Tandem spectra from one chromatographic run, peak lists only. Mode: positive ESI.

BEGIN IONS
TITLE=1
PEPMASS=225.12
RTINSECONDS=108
95.0857 1
156.9758 1
161.1073 11
201.9732 5
207.1128 100
225.1234 36
END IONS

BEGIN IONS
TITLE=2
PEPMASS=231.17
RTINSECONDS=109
86.0970 100
118.0866 4
132.1020 8
185.1650 10
231.1702 24
END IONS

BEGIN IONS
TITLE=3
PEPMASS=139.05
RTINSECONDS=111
79.9495 3
82.0179 3
91.0233 15
100.0284 4
100.9913 4
104.0310 26
113.0362 34
113.9641 3
115.9703 24
116.9723 4
117.0386 13
119.0018 11
121.0285 3
126.0439 100
135.0488 6
137.0123 5
139.0515 71
END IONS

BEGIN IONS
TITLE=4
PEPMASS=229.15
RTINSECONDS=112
86.0970 49
116.0709 100
END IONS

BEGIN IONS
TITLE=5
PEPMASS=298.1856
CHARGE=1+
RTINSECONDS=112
87.0445 2
89.0602 5
103.0394 19
121.0862 7
131.0702 6
133.0859 15
136.0625 1
147.0650 6
207.1229 23
235.1174 19
253.1281 100
298.1860 20
END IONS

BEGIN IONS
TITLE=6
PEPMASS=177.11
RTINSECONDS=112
88.0323 2
88.9689 17
89.0602 78
90.9485 4
107.9508 11
111.0377 3
114.9717 4
125.9609 6
128.9509 100
135.9453 45
146.9613 65
149.0234 16
153.9561 27
153.9978 12
158.9612 20
162.8198 3
177.1123 23
END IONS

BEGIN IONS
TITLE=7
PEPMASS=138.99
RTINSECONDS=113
79.9494 4
91.0234 13
97.9600 2
100.0286 6
100.9914 3
104.0310 27
111.0447 2
113.0362 39
113.9642 2
115.9703 23
116.9722 4
117.0387 15
119.0018 9
121.0284 3
122.0414 2
126.0439 100
135.0489 6
137.0123 5
END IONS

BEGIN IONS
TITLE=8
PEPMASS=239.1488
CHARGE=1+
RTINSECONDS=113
87.0446 1
89.0602 100
107.0706 2
133.0860 66
151.0965 6
177.1121 7
195.1231 4
239.1487 19
END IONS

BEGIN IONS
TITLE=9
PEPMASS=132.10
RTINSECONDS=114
86.0970 100
90.9035 6
90.9482 19
99.0040 3
107.9509 2
108.9519 1
108.9590 4
113.9640 33
122.0194 9
132.1020 7
END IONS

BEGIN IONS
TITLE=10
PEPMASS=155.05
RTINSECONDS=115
81.0704 3
83.9307 5
85.9460 7
90.9482 13
95.0860 3
103.9565 5
109.0653 5
109.1014 5
113.9640 100
119.9509 7
126.0440 9
126.9720 8
131.9511 12
131.9742 42
137.0958 3
146.0410 20
149.9616 17
155.0464 7
END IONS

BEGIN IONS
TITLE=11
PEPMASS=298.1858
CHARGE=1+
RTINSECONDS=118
87.0447 3
89.0602 7
103.0393 16
121.0861 7
131.0704 5
133.0859 14
147.0652 5
151.0968 3
207.1227 25
235.1174 19
253.1280 100
298.1857 23
END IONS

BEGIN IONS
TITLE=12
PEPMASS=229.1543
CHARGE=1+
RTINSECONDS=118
86.0970 51
116.0709 100
200.9190 1
218.9291 1
229.1548 32
END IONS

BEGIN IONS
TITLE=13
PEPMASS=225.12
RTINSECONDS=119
156.9751 1
161.1074 12
201.9742 1
207.1128 100
225.1234 37
END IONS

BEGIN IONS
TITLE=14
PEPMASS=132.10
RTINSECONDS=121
86.0970 100
89.9406 1
90.9038 6
90.9482 24
99.0037 6
107.9506 1
108.9586 3
113.9640 41
122.0197 9
125.9616 4
126.9617 2
132.1019 7
END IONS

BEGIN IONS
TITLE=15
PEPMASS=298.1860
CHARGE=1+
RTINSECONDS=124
87.0447 7
89.0601 5
103.0394 16
121.0863 7
131.0700 6
133.0860 12
147.0652 5
175.0963 3
207.1226 24
235.1175 17
253.1280 100
298.1863 17
END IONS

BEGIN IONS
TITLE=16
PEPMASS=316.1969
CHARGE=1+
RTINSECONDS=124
87.0446 100
89.0601 2
113.1280 1
131.0702 10
156.1251 1
157.0859 3
175.0964 70
185.0918 1
229.1546 1
230.2441 1
263.1489 41
281.1588 5
END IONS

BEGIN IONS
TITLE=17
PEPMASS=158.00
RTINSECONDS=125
78.9976 7
88.9526 1
97.0080 24
102.0919 5
106.9922 48
111.9686 16
112.0762 6
125.0026 100
129.9791 7
130.0649 1
140.0710 2
140.1069 10
158.0031 4
END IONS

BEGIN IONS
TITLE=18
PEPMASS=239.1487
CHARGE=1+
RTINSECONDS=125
87.0445 2
89.0602 100
107.0706 2
133.0860 63
151.0966 6
177.1120 7
195.1230 4
239.1489 20
END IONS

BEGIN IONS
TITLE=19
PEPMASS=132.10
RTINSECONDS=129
76.9561 1
86.0607 2
86.0969 100
89.0027 1
89.9408 1
90.9037 6
90.9481 29
99.0038 5
108.9585 7
113.9639 49
122.0194 12
125.9612 2
126.9613 2
132.1022 8
END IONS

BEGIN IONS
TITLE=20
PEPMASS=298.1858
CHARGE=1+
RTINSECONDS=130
87.0446 62
89.0604 11
90.0636 2
103.0394 18
113.0599 2
121.0861 6
131.0705 14
133.0860 18
147.0649 2
151.0966 2
175.0963 33
207.1226 24
219.1236 2
235.1177 19
253.1279 100
263.1488 13
281.1592 2
298.1864 25
END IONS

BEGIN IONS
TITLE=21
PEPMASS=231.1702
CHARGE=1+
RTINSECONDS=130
84.0454 4
86.0970 90
132.1021 65
185.1647 16
231.1703 100
END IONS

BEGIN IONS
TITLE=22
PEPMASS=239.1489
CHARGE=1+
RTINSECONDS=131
87.0445 1
89.0602 100
107.0705 3
133.0860 64
151.0965 5
177.1122 7
195.1228 4
239.1491 19
END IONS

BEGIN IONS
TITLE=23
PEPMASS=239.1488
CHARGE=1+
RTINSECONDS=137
87.0445 2
89.0602 100
107.0708 2
133.0860 59
151.0965 5
177.1121 6
195.1221 5
239.1494 16
END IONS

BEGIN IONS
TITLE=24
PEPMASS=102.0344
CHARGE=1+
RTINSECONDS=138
78.9978 10
79.0185 100
84.0451 4
85.0292 4
85.0654 2
88.0237 69
91.9780 2
95.9921 3
96.9636 2
97.0080 67
END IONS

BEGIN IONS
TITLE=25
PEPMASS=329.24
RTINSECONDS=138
89.0602 14
90.0638 8
103.0396 5
133.0859 15
134.0891 9
177.1122 6
178.1154 6
216.0144 1
266.1322 6
283.1748 18
284.1467 3
284.1784 100
294.1253 2
329.2372 26
END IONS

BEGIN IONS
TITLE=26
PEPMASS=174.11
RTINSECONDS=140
95.0859 4
97.0653 3
110.0603 2
114.0925 1
126.0913 1
132.0443 3
138.0915 3
139.0755 2
146.0601 29
156.1020 100
174.1126 8
END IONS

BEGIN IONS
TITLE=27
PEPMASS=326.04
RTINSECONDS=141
87.0445 4
89.0602 1
133.0863 1
175.0964 3
177.1126 1
232.0285 3
233.0360 8
234.0445 1
246.0447 2
260.0236 7
261.0316 11
263.1506 1
279.0245 3
283.1754 3
295.0189 3
308.0268 34
308.1608 3
326.0374 100
END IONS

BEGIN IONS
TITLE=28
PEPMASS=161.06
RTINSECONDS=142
78.9503 6
91.0234 1
104.0311 2
113.0363 5
113.9639 2
114.9644 4
114.9715 20
117.0386 5
119.0020 1
126.0440 39
137.9868 72
139.0516 100
145.0168 1
148.0569 20
152.0593 1
END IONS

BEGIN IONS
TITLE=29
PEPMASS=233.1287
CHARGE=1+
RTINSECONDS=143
75.9081 1
86.0968 5
102.0553 92
132.1021 6
146.0597 13
187.1444 6
188.0705 100
233.1279 27
END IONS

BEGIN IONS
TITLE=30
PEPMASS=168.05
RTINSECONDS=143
80.9456 2
83.0245 29
84.9602 2
89.0603 2
104.0310 2
105.9633 3
113.0363 5
116.9664 23
117.0387 7
126.0440 36
126.9719 5
133.0337 5
139.0516 100
139.9820 18
144.9614 6
146.0410 27
148.0570 18
155.0466 10
END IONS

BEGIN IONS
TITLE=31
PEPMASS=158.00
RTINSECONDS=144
78.9976 6
97.0080 26
102.0917 4
106.9923 41
111.9687 6
125.0026 100
129.9786 1
158.0029 2
END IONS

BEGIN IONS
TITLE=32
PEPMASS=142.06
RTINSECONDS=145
90.9482 20
97.0653 2
97.9692 2
108.9586 4
113.9640 100
116.9664 2
118.9427 1
118.9627 5
125.0598 5
131.9743 40
136.9528 2
142.0611 44
END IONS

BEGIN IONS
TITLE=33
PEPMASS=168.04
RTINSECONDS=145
83.0245 48
91.0234 3
104.0310 4
111.0193 3
113.0361 5
116.9664 12
117.0384 10
126.0439 37
130.0463 3
133.0335 5
139.0515 100
139.9820 11
144.9610 3
146.0411 27
148.0567 15
155.0464 10
163.0277 3
168.0402 48
END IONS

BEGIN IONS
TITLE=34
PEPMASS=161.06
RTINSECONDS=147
100.9913 2
104.0309 4
113.0363 9
114.9710 2
117.0386 4
119.0016 4
126.0439 45
135.0490 2
137.0120 2
137.9870 9
139.0516 100
148.0569 25
END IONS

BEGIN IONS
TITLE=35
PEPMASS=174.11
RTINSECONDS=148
95.0857 3
97.0652 3
110.0602 2
126.0916 2
128.1073 1
132.0442 2
138.0914 3
139.0754 3
146.0601 12
156.1019 100
174.1125 5
END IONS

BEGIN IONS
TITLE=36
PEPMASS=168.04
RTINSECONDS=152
83.0245 6
91.0232 2
104.0309 5
113.0362 4
116.9664 3
117.0386 9
126.0439 39
130.0456 2
133.0170 1
133.0334 3
135.0489 2
139.0515 100
139.9818 3
144.9612 1
146.0411 20
148.0568 16
155.0463 5
163.0276 3
END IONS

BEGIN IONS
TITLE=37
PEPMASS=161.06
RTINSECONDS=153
78.9505 2
91.0234 2
97.0653 2
104.0309 5
113.0363 6
114.9715 6
115.0756 3
117.0388 5
119.0019 3
125.0599 2
126.0438 37
137.0121 2
137.9868 21
139.0515 100
143.0703 3
148.0567 18
END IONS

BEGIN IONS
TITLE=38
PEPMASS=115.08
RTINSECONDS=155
80.0580 3
90.9483 7
91.9485 11
97.0652 100
97.8776 2
103.0675 2
END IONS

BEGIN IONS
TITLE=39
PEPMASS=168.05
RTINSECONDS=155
83.0245 4
91.0232 3
104.0311 3
113.0363 7
116.9666 10
117.0386 5
126.0439 40
126.9719 3
133.0339 2
135.0494 1
139.0515 100
139.9821 7
144.9607 3
144.9830 1
146.0411 17
148.0567 22
155.0464 8
163.0277 3
END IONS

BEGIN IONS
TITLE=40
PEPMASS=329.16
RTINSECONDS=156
89.0590 19
90.0624 8
103.0381 11
103.0743 2
104.0427 5
133.0859 16
134.0894 11
164.0990 2
177.1122 6
178.1156 9
192.0941 1
195.1219 2
196.1253 2
240.1520 2
266.1310 12
283.1749 21
284.1782 100
312.1366 8
END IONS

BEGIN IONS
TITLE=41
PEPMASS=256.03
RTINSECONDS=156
89.0604 4
113.9641 4
133.0861 6
142.9790 2
152.9996 16
168.9944 15
171.0100 36
187.0053 10
189.0208 46
203.0005 2
212.0367 58
212.0576 2
215.0000 4
228.1816 2
233.0105 100
239.1493 13
251.0208 18
256.0263 65
END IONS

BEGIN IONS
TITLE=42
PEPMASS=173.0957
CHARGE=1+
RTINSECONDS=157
84.0812 1
107.0496 1
117.0702 4
131.0489 4
132.0033 1
132.0570 1
144.0570 9
145.0647 45
145.1012 11
148.9770 1
149.9406 1
149.9616 1
149.9783 1
150.0142 1
155.0603 1
155.0856 4
158.0723 9
173.0959 100
END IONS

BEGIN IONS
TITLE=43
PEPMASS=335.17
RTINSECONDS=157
233.0689 2
251.0794 1
303.1411 47
317.1200 1
335.1674 100
END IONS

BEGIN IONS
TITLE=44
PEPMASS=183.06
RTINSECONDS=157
90.9482 5
95.0863 3
105.0341 4
109.1018 1
113.9640 100
123.0811 3
131.9743 42
137.0794 4
137.0956 2
141.9586 36
154.0278 2
155.9749 6
159.9691 39
161.0652 1
165.0748 6
165.0903 1
177.9566 3
183.0634 13
END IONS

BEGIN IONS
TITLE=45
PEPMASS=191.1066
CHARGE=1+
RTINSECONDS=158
103.0394 2
107.0495 15
116.9664 2
117.0706 3
131.0493 6
132.0569 2
133.0648 8
139.9821 6
144.0570 4
145.0648 70
145.1011 6
147.0804 10
158.0727 4
161.0961 3
167.9769 20
173.0961 100
182.0699 4
191.1066 45
END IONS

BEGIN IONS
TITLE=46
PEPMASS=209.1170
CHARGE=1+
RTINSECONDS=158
103.0393 2
107.0494 16
117.0697 4
131.0492 8
132.0570 1
133.0647 9
144.0570 5
145.0648 74
145.1011 9
147.0805 10
155.0851 2
158.0729 6
161.0965 4
173.0961 100
191.1066 16
203.9384 3
END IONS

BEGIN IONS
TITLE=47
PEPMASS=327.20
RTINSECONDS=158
87.0446 3
89.0602 100
107.0704 2
115.0759 2
131.0703 2
133.0860 99
136.0755 2
151.0966 1
177.1121 27
188.0712 1
195.1231 2
221.1382 4
239.1489 6
283.1748 5
299.0564 2
327.2010 56
END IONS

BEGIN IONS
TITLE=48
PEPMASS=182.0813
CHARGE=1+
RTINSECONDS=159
122.0604 2
136.0758 50
140.0704 4
155.0531 2
161.0646 3
164.0706 100
165.0554 2
182.0813 45
END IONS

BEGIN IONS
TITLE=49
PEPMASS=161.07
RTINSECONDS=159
78.9504 6
96.9606 3
105.0701 2
107.0495 8
113.0361 8
113.9643 11
114.9715 16
115.0761 2
117.0388 2
119.0019 2
126.0438 39
128.9506 3
131.9744 3
133.0649 9
137.9868 77
139.0516 100
143.0701 9
148.0569 16
END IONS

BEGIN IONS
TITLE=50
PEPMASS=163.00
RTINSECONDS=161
80.9456 10
87.0447 1
98.9557 3
107.0495 1
116.9664 30
117.0700 1
135.0804 1
139.9821 100
END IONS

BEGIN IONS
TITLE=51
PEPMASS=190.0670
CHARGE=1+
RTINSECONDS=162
89.0603 1
126.0439 12
137.0349 3
139.0515 35
144.1020 1
146.0408 7
148.0570 5
152.0592 10
159.0479 3
161.0646 98
166.9808 2
168.0542 28
177.0434 2
190.0673 100
END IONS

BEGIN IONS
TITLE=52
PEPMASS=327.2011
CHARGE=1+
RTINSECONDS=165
87.0448 3
89.0603 100
133.0860 89
177.1122 24
195.1228 2
221.1387 5
239.1483 4
283.1758 4
327.2011 46
END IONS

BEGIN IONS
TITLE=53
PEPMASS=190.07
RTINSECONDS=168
117.0386 1
126.0440 9
139.0516 30
144.1019 2
146.0412 3
148.0571 5
152.0594 9
161.0646 96
166.9808 2
168.0542 13
190.0674 100
END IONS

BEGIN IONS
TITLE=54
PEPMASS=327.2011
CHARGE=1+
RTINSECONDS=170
87.0446 3
89.0602 100
133.0860 94
177.1121 27
195.1231 2
221.1382 4
239.1488 6
283.1747 6
327.2010 54
END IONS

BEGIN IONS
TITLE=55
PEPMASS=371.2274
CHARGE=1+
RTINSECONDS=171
87.0446 3
89.0602 100
131.0703 2
133.0860 94
175.0967 1
177.1121 32
195.1225 1
221.1384 5
239.1490 2
283.1750 5
327.2004 4
371.2274 42
END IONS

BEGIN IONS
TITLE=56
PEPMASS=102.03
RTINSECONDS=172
78.9977 9
79.0185 100
84.0448 3
85.0292 4
88.0236 57
90.0011 2
91.0016 3
97.0080 37
97.0288 3
END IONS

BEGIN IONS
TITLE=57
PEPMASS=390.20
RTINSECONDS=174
87.0447 2
89.0602 47
90.0635 13
91.0642 8
133.0859 39
134.0893 17
135.0903 15
177.1121 13
178.1154 8
179.1168 9
205.0908 49
221.1385 2
223.1435 2
284.1779 2
285.1796 4
329.2065 4
372.2301 3
373.2327 100
END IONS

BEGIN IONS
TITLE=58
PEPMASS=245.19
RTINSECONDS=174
86.0970 100
132.1019 5
199.1806 2
227.0848 20
END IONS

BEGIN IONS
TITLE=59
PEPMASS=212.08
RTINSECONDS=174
89.0602 2
126.0438 3
137.0347 4
139.0515 17
146.0403 6
148.0567 3
152.0593 7
159.0481 5
161.0646 45
168.0539 6
174.0723 12
177.0430 1
181.0616 4
183.0777 70
190.0671 17
194.0807 2
203.0205 1
212.0802 100
END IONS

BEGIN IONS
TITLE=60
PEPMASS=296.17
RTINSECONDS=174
87.0446 17
89.0602 36
103.0394 100
103.0754 5
131.0703 31
133.0860 20
147.0652 20
163.0961 11
165.1121 6
175.0963 21
177.1122 24
191.0912 25
207.1224 3
235.1167 3
251.1488 28
269.1589 22
279.1436 87
296.1700 77
END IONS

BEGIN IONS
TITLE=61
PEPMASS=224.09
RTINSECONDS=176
81.0704 4
82.0738 7
122.0602 22
124.0394 2
155.9744 5
156.9826 3
164.0705 100
177.9564 3
182.0811 66
188.0708 2
200.9720 10
206.0812 9
224.0918 12
END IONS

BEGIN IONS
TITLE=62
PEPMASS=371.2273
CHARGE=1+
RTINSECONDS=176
87.0446 4
89.0602 100
131.0704 3
133.0860 98
177.1121 33
221.1385 5
239.1500 1
283.1757 5
327.1999 6
371.2272 47
END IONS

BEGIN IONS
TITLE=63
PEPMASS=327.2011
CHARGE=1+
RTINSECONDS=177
87.0445 3
89.0602 100
107.0707 1
131.0705 1
133.0860 96
177.1121 27
195.1226 2
208.0282 2
221.1389 5
239.1488 6
283.1743 6
309.1910 1
327.2009 53
END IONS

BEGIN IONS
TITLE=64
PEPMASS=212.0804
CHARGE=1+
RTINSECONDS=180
84.0813 1
87.0451 1
120.0810 2
126.0442 2
126.0548 1
136.0757 13
139.0513 16
146.0412 2
148.0571 2
152.0589 5
161.0646 43
166.0863 3
168.0543 2
174.0725 12
181.0613 2
183.0777 78
190.0675 12
212.0800 100
END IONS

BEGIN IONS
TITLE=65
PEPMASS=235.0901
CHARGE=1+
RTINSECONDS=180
87.0447 1
89.0603 15
103.0396 3
133.0863 2
135.1168 1
138.0325 60
147.0377 33
160.0456 74
169.0509 1
179.0002 3
182.0587 53
191.0638 7
204.0718 33
205.0157 8
213.0770 30
226.0844 2
231.0315 1
235.0901 100
END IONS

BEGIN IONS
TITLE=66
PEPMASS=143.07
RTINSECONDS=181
79.0183 2
83.0498 4
83.0863 3
97.0082 4
97.0652 100
97.1016 4
111.0441 2
114.9648 2
115.0756 28
118.0452 1
120.0238 25
125.0602 1
125.0962 1
143.0704 4
END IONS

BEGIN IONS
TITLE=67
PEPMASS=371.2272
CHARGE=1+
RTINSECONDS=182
87.0446 3
89.0602 100
131.0704 2
133.0860 88
175.0965 1
177.1121 31
221.1380 5
239.1480 1
265.1638 1
283.1743 4
327.2011 4
371.2275 39
END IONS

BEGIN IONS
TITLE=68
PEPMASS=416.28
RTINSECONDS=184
87.0445 4
89.0602 100
90.0635 31
131.0701 2
132.0735 2
133.0859 82
134.0893 39
175.0963 2
176.0996 2
177.1121 24
178.1153 18
221.1378 3
222.1415 5
266.1669 1
284.1788 2
328.2044 4
371.2275 3
372.2311 4
END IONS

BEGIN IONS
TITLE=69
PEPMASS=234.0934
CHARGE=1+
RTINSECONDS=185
89.0602 1
137.0350 2
139.0516 8
146.0411 5
152.0594 7
159.0484 4
161.0646 29
168.0544 6
174.0724 11
181.0618 7
183.0778 43
190.0669 2
196.0856 9
203.0752 6
205.0909 49
212.0805 9
225.0885 2
234.0935 100
END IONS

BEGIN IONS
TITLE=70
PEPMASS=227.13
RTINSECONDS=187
119.0858 4
121.1014 100
131.0855 2
135.1168 2
145.1011 3
149.0961 4
163.1117 22
167.1068 2
181.1222 27
191.1066 35
205.0908 5
209.1172 13
227.1277 27
END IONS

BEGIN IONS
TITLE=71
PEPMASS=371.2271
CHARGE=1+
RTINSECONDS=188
87.0445 3
89.0602 100
107.0705 1
131.0702 2
133.0860 90
175.0963 1
177.1121 30
195.1227 2
221.1384 6
239.1480 2
265.1641 2
283.1750 6
327.2013 5
371.2277 42
END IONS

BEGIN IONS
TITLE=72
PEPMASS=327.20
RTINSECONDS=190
87.0447 5
89.0602 100
90.0638 1
107.0704 2
115.0757 1
116.0789 1
131.0703 2
133.0860 95
134.0892 3
177.1122 29
221.1389 3
239.1489 5
283.1750 4
327.1980 47
END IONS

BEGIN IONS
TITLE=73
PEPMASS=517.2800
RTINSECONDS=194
87.0446 23
89.0602 87
103.0394 100
103.0756 3
121.0862 4
131.0704 12
133.0860 87
147.0651 14
163.0965 4
175.0964 8
177.1121 27
191.0914 17
207.1226 6
221.1383 5
235.1175 12
279.1438 4
283.1750 3
517.2861 15
END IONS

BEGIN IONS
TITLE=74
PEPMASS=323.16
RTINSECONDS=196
124.0758 12
136.0755 2
164.0705 41
182.0812 100
323.1594 2
END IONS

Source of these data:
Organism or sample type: Homo sapiens
MS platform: Q Exactive
Study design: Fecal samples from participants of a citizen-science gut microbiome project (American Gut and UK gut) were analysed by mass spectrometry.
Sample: method: Q Exactive; material: feces
Data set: AMG SeedGrant
Accession: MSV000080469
